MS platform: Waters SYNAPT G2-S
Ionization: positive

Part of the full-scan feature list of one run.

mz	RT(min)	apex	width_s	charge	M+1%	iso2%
204.102	2.32	1.5e3	44	-	-	-
389.177	2.32	1.4e3	41	-	-	-
423.124	2.32	1.4e3	37	-	-	-
181.098	2.40	1.8e3	32	-	-	-
186.056	2.40	1.1e3	41	-	-	-
173.131	2.46	1.2e3	32	-	-	-
175.075	2.46	1.1e3	37	-	-	-
351.139	2.46	9.8e2	29	-	-	-
353.156	2.46	9.0e2	17	-	-	-
149.096	2.52	1.9e3	49	-	-	-
443.152	2.52	1.4e3	29	-	-	-
237.110	2.52	1.1e3	40	-	-	-
271.097	2.52	1.0e3	33	-	-	-
297.129	2.52	9.0e2	65	-	-	-
167.106	2.52	8.0e2	61	-	-	-
171.099	2.52	7.9e2	37	-	-	-
161.060	2.60	1.8e3	52	-	-	-
113.986	2.60	1.8e3	77	-	-	-
255.117	2.60	1.3e3	29	-	-	-
194.117	2.60	1.0e3	93	-	-	-
190.086	2.60	8.4e2	25	-	-	-
335.145	2.65	1.7e3	28	-	-	-
203.069	2.65	7.9e2	24	-	-	-
288.087	2.73	1.8e3	37	-	-	-
346.131	2.73	1.7e3	33	-	-	-
453.174	2.73	1.6e3	17	-	-	-
411.125	2.73	1.3e3	37	-	-	-
281.136	2.73	1.2e3	45	-	-	-
235.095	2.73	8.9e2	40	-	-	-
265.120	2.73	8.5e2	20	-	-	-
195.100	2.79	1.2e3	40	-	-	-
309.166	2.79	6.2e2	37	-	-	-
177.127	2.87	1.2e3	28	-	-	-
219.138	2.87	7.2e2	25	-	-	-
237.148	2.87	6.1e2	44	-	-	-
228.062	2.93	1.1e3	40	-	-	-
251.089	2.99	1.9e3	15	-	-	-
295.150	2.99	1.7e3	85	-	-	-
227.162	2.99	6.9e2	37	-	-	-
111.080	3.07	2.0e3	24	-	-	-
403.192	3.07	1.1e3	50	-	-	-
311.182	3.13	1.9e3	21	-	-	-
317.155	3.13	1.5e3	32	-	-	-
339.177	3.13	1.3e3	28	-	-	-
405.167	3.13	1.3e3	17	-	-	-
231.063	3.13	1.3e3	20	-	-	-
147.044	3.13	7.1e2	23	-	-	-
374.252	3.13	6.2e2	36	-	-	-
201.956	3.13	5.7e2	164	-	-	-
323.157	3.21	1.1e3	40	-	-	-
253.145	3.21	8.5e2	17	-	-	-
297.166	3.21	7.3e2	52	-	-	-
128.062	3.21	5.8e2	65	-	-	-
353.159	3.21	4.1e2	32	-	-	-
400.164	3.21	4.0e2	25	-	-	-
245.078	3.21	3.6e2	20	-	-	-
395.130	3.27	1.4e3	21	-	-	-
173.096	3.27	1.4e3	20	-	-	-
196.095	3.27	1.2e3	25	-	-	-
411.162	3.27	9.8e2	25	-	-	-
469.162	3.27	8.5e2	25	-	-	-
289.104	3.27	6.8e2	53	-	-	-
353.119	3.27	6.0e2	37	-	-	-
333.129	3.27	5.7e2	32	-	-	-
294.136	3.27	5.0e2	28	-	-	-
248.094	3.27	4.0e2	48	-	-	-
123.080	3.35	1.6e3	40	-	-	-
252.122	3.35	1.3e3	23	-	-	-
383.165	3.35	9.0e2	36	-	-	-
132.081	3.35	5.6e2	25	-	-	-
130.065	3.40	2.0e3	16	-	-	-
247.132	3.40	1.8e3	28	-	-	-
275.127	3.40	1.4e3	23	-	-	-
427.157	3.40	1.2e3	61	-	-	-
279.120	3.40	9.4e2	20	-	-	-
261.111	3.40	8.6e2	53	-	-	-
219.137	3.40	5.1e2	36	-	-	-
429.171	3.40	5.0e2	48	-	-	-
307.113	3.46	2.0e3	25	-	-	-
674.699	3.46	1.9e3	12	-	-	-
139.988	3.46	1.1e3	126	-	-	-
361.182	3.46	5.2e2	37	-	-	-
407.122	3.46	3.7e2	25	-	-	-
229.155	3.46	3.4e2	36	-	-	-
215.016	3.46	3.0e2	40	-	-	-
119.086	3.54	2.0e3	16	-	-	-
209.079	3.54	1.7e3	20	-	-	-
217.122	3.54	1.6e3	16	-	-	-
229.141	3.54	1.6e3	23	-	-	-
697.903	3.54	1.4e3	16	-	-	-
291.120	3.54	1.3e3	21	-	-	-
231.061	3.54	9.8e2	28	-	-	-
698.103	3.54	8.3e2	13	-	-	-
259.131	3.54	7.6e2	48	-	-	-
251.125	3.60	1.9e3	36	-	-	-
305.135	3.60	1.5e3	28	-	-	-
107.085	3.60	1.4e3	25	-	-	-
265.143	3.60	1.3e3	28	-	-	-
125.097	3.60	1.2e3	28	-	-	-
247.097	3.60	1.1e3	33	-	-	-
151.039	3.60	9.4e2	28	-	-	-
451.193	3.60	6.3e2	28	-	-	-
175.075	3.60	5.8e2	56	-	-	-
124.086	3.60	3.0e2	16	-	-	-
423.162	3.68	1.8e3	28	-	-	-
433.179	3.68	1.2e3	25	-	-	-
121.101	3.68	1.0e3	36	-	-	-
367.134	3.68	7.4e2	77	-	-	-
391.135	3.68	5.4e2	48	-	-	-
448.253	3.68	4.4e2	25	-	-	-
222.111	3.68	4.0e2	36	-	-	-
317.118	3.68	2.9e2	45	-	-	-
129.067	3.74	2.0e3	16	-	-	-
147.077	3.74	1.3e3	25	-	-	-
357.151	3.74	8.2e2	28	-	-	-
401.116	3.74	7.0e2	36	-	-	-
153.127	3.74	4.0e2	36	-	-	-
385.182	3.81	1.4e3	105	-	-	-
223.132	3.87	1.3e3	23	-	-	-
401.143	3.87	1.1e3	28	-	-	-
417.207	3.87	1.0e3	20	-	-	-
144.080	3.87	9.1e2	20	-	-	-
205.122	3.87	7.8e2	20	-	-	-
269.135	3.93	1.5e3	45	-	-	-
497.124	3.93	1.4e3	23	-	-	-
190.933	3.93	1.3e3	56	-	-	-
507.236	3.93	8.7e2	32	-	-	-
205.083	3.93	6.2e2	32	-	-	-
389.812	3.93	2.5e2	44	-	-	-
223.095	4.01	1.1e3	20	-	-	-
277.105	4.01	7.0e2	48	-	-	-
354.227	4.07	1.5e3	16	-	-	-
423.127	4.07	1.2e3	16	-	-	-
215.069	4.07	9.7e2	20	-	-	-
141.983	4.07	6.6e2	89	-	-	-
319.150	4.07	4.2e2	33	-	-	-
441.136	4.07	3.7e2	32	-	-	-
417.110	4.07	2.9e2	16	-	-	-
220.111	4.07	2.7e2	33	-	-	-
425.175	4.15	1.9e3	28	-	-	-
211.131	4.15	1.8e3	21	-	-	-
191.143	4.15	1.8e3	21	-	-	-
409.143	4.15	1.2e3	43	-	-	-
236.938	4.15	1.0e3	148	-	-	-
231.136	4.15	1.0e3	41	-	-	-
443.155	4.15	7.6e2	28	-	-	-
130.966	4.15	7.3e2	149	-	-	-
109.064	4.15	6.5e2	51	-	-	-
275.087	4.15	3.2e2	25	-	-	-
523.251	4.20	1.3e3	25	-	-	-
192.922	4.20	6.3e2	53	-	-	-
191.940	4.20	5.9e2	168	-	-	-
226.158	4.20	2.7e2	44	-	-	-
113.941	4.20	2.1e2	61	-	-	-
431.130	4.28	1.9e3	20	-	-	-
287.088	4.28	1.5e3	16	-	-	-
331.171	4.28	1.4e3	32	-	-	-
235.095	4.28	1.0e3	36	-	-	-
431.187	4.28	3.4e2	76	-	-	-
145.929	4.28	3.2e2	69	-	-	-
251.125	4.34	1.9e3	36	-	-	-
273.110	4.34	1.1e3	20	-	-	-
257.136	4.34	9.0e2	28	-	-	-
281.135	4.34	4.1e2	43	-	-	-
465.136	4.34	3.9e2	49	-	-	-
451.192	4.40	1.8e3	15	-	-	-
287.201	4.40	1.8e3	36	-	-	-
372.144	4.40	5.8e2	28	-	-	-
146.060	4.40	2.5e2	25	-	-	-
215.127	4.48	1.9e3	16	-	-	-
409.146	4.48	1.5e3	25	-	-	-
397.147	4.48	1.2e3	16	-	-	-
159.956	4.48	9.2e2	173	-	-	-
373.181	4.48	6.1e2	68	-	-	-
255.120	4.48	4.3e2	20	-	-	-
413.140	4.53	1.7e3	28	-	-	-
159.116	4.53	1.4e3	20	-	-	-
273.169	4.53	1.1e3	16	-	-	-
117.070	4.53	9.5e2	25	-	-	-
128.062	4.53	9.2e2	31	-	-	-
141.070	4.53	8.8e2	16	-	-	-
143.085	4.53	8.8e2	28	-	-	-
201.128	4.53	7.3e2	23	-	-	-
155.085	4.53	5.4e2	25	-	-	-
253.196	4.53	5.2e2	25	-	-	-
400.164	4.53	4.6e2	44	-	-	-
203.142	4.53	3.9e2	60	-	-	-
261.147	4.53	2.5e2	31	-	-	-
193.120	4.61	2.0e3	20	-	-	-
385.145	4.61	1.5e3	16	-	-	-
229.087	4.61	1.5e3	13	-	-	-
265.122	4.61	1.4e3	16	-	-	-
275.126	4.61	1.3e3	28	-	-	-
135.080	4.61	1.3e3	41	-	-	-
175.149	4.61	8.7e2	36	-	-	-
229.122	4.61	8.2e2	36	-	-	-
237.148	4.61	3.8e2	56	-	-	-
173.057	4.61	3.8e2	48	-	-	-
135.992	4.61	3.1e2	40	-	-	-
159.081	4.61	2.9e2	36	-	-	-
